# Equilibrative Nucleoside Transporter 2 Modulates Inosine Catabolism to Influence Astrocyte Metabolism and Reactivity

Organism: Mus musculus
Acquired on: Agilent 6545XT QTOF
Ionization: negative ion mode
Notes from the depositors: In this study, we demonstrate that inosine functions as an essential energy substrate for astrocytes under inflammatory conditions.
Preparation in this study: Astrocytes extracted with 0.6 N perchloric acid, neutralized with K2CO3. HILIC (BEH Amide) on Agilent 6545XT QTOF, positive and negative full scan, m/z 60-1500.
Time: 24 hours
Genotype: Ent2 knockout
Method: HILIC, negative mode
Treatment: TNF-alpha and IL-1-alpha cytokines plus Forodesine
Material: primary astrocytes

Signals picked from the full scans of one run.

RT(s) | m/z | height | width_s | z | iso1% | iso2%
513 | 265.1 | 4.4e2 | 52 | - | - | -
513 | 179.0 | 3.8e2 | 54 | - | - | -
514 | 79.0 | 9.7e2 | 3 | - | - | -
517 | 119.0 | 2.7e3 | 382 | - | - | -
517 | 79.0 | 9.8e2 | 6 | - | - | -
519 | 684.3 | 4.2e2 | 16 | - | - | -
520 | 173.0 | 6.6e3 | 242 | - | - | -
521 | 154.9 | 5.3e3 | 238 | - | - | -
521 | 234.0 | 5.8e2 | 4 | - | - | -
521 | 174.0 | 7.0e2 | 221 | - | - | -
522 | 683.3 | 1.4e3 | 18 | - | - | -
526 | 234.0 | 6.1e2 | 5 | - | - | -
528 | 97.0 | 3.9e2 | 4 | - | - | -
530 | 79.0 | 1.1e3 | 6 | - | - | -
530 | 234.0 | 5.4e2 | 7 | - | - | -
531 | 85.0 | 5.9e2 | 101 | - | - | -
535 | 234.0 | 4.7e2 | 10 | - | - | -
537 | 79.0 | 1.1e3 | 9 | - | - | -
538 | 136.9 | 1.5e3 | 228 | - | - | -
542 | 155.9 | 5.8e2 | 223 | - | - | -
542 | 156.9 | 4.5e2 | 124 | - | - | -
542 | 234.0 | 6.9e2 | 16 | - | - | -
548 | 79.0 | 1.0e3 | 3 | - | - | -
554 | 79.0 | 9.9e2 | 7 | - | - | -
558 | 79.0 | 9.5e2 | 3 | - | - | -
558 | 483.4 | 4.4e2 | 28 | - | - | -
559 | 234.0 | 6.1e2 | 9 | - | - | -
562 | 79.0 | 1.1e3 | 5 | - | - | -
564 | 234.0 | 5.7e2 | 4 | - | - | -
567 | 120.0 | 4.1e2 | 8 | - | - | -
570 | 79.0 | 9.0e2 | 5 | - | - | -
570 | 66.0 | 4.4e2 | 12 | - | - | -
574 | 79.0 | 8.9e2 | 4 | - | - | -
578 | 79.0 | 1.0e3 | 2 | - | - | -
578 | 463.1 | 3.9e2 | 22 | - | - | -
581 | 79.0 | 8.0e2 | 4 | - | - | -
581 | 234.0 | 5.6e2 | 3 | - | - | -
583 | 234.0 | 6.1e2 | 7 | - | - | -
585 | 175.0 | 5.5e2 | 243 | - | - | -
590 | 234.0 | 5.8e2 | 5 | - | - | -
593 | 79.0 | 8.1e2 | 8 | - | - | -
593 | 234.0 | 6.0e2 | 6 | - | - | -
595 | 120.0 | 4.1e2 | 6 | - | - | -
596 | 295.0 | 4.9e2 | 51 | - | - | -
599 | 79.0 | 8.9e2 | 4 | - | - | -
602 | 197.0 | 1.4e3 | 56 | - | - | -
602 | 120.0 | 4.0e2 | 6 | - | - | -
602 | 79.0 | 1.0e3 | 4 | - | - | -
602 | 156.9 | 4.4e2 | 86 | - | - | -
603 | 120.0 | 3.8e2 | 3 | - | - | -
604 | 234.0 | 5.8e2 | 13 | - | - | -
606 | 120.0 | 4.5e2 | 5 | - | - | -
608 | 79.0 | 9.2e2 | 5 | - | - | -
608 | 78.0 | 7.8e2 | 214 | - | - | -
610 | 79.0 | 6.7e2 | 5 | - | - | -
611 | 120.0 | 4.3e2 | 4 | - | - | -
612 | 197.0 | 1.1e3 | 6 | - | - | -
616 | 120.0 | 4.7e2 | 5 | - | - | -
621 | 79.0 | 7.6e2 | 11 | - | - | -
622 | 120.0 | 3.8e2 | 4 | - | - | -
622 | 463.1 | 4.4e2 | 30 | - | - | -
624 | 62.0 | 4.9e2 | 107 | - | - | -
625 | 295.0 | 4.1e2 | 4 | - | - | -
626 | 120.0 | 4.1e2 | 4 | - | - | -
628 | 272.9 | 4.3e2 | 30 | - | - | -
629 | 120.0 | 4.8e2 | 3 | - | - | -
631 | 234.0 | 6.2e2 | 7 | - | - | -
633 | 120.0 | 4.3e2 | 9 | - | - | -
633 | 79.0 | 8.5e2 | 9 | - | - | -
637 | 66.0 | 4.4e2 | 51 | - | - | -
638 | 79.0 | 6.8e2 | 4 | - | - | -
640 | 120.0 | 4.0e2 | 2 | - | - | -
640 | 463.1 | 4.4e2 | 15 | - | - | -
641 | 197.0 | 1.2e3 | 33 | - | - | -
641 | 79.0 | 7.0e2 | 7 | - | - | -
643 | 79.0 | 7.3e2 | 22 | - | - | -
645 | 120.0 | 5.3e2 | 6 | - | - | -
646 | 265.1 | 5.3e2 | 189 | - | - | -
647 | 463.1 | 4.1e2 | 11 | - | - | -
649 | 120.0 | 4.5e2 | 11 | - | - | -
651 | 79.0 | 7.4e2 | 9 | - | - | -
652 | 197.0 | 1.2e3 | 6 | - | - | -
653 | 234.0 | 6.5e2 | 23 | - | - | -
656 | 199.0 | 5.2e2 | 226 | - | - | -
656 | 463.0 | 6.0e2 | 2 | - | - | -
656 | 272.9 | 4.1e2 | 29 | - | - | -
657 | 95.0 | 2.2e3 | 348 | - | - | -
659 | 232.9 | 1.6e3 | 233 | - | - | -
660 | 83.0 | 4.5e2 | 13 | - | - | -
661 | 463.1 | 4.8e2 | 9 | - | - | -
662 | 120.0 | 5.2e2 | 11 | - | - | -
662 | 234.0 | 7.0e2 | 11 | - | - | -
664 | 489.7 | 3.9e2 | 16 | - | - | -
666 | 79.0 | 7.2e2 | 18 | - | - | -
666 | 79.0 | 5.5e2 | 5 | - | - | -
668 | 197.0 | 1.2e3 | 13 | - | - | -
669 | 77.0 | 1.0e4 | 336 | - | - | -
669 | 463.0 | 4.7e2 | 3 | - | - | -
671 | 121.0 | 1.9e3 | 101 | - | - | -
671 | 255.2 | 4.0e2 | 14 | - | - | -
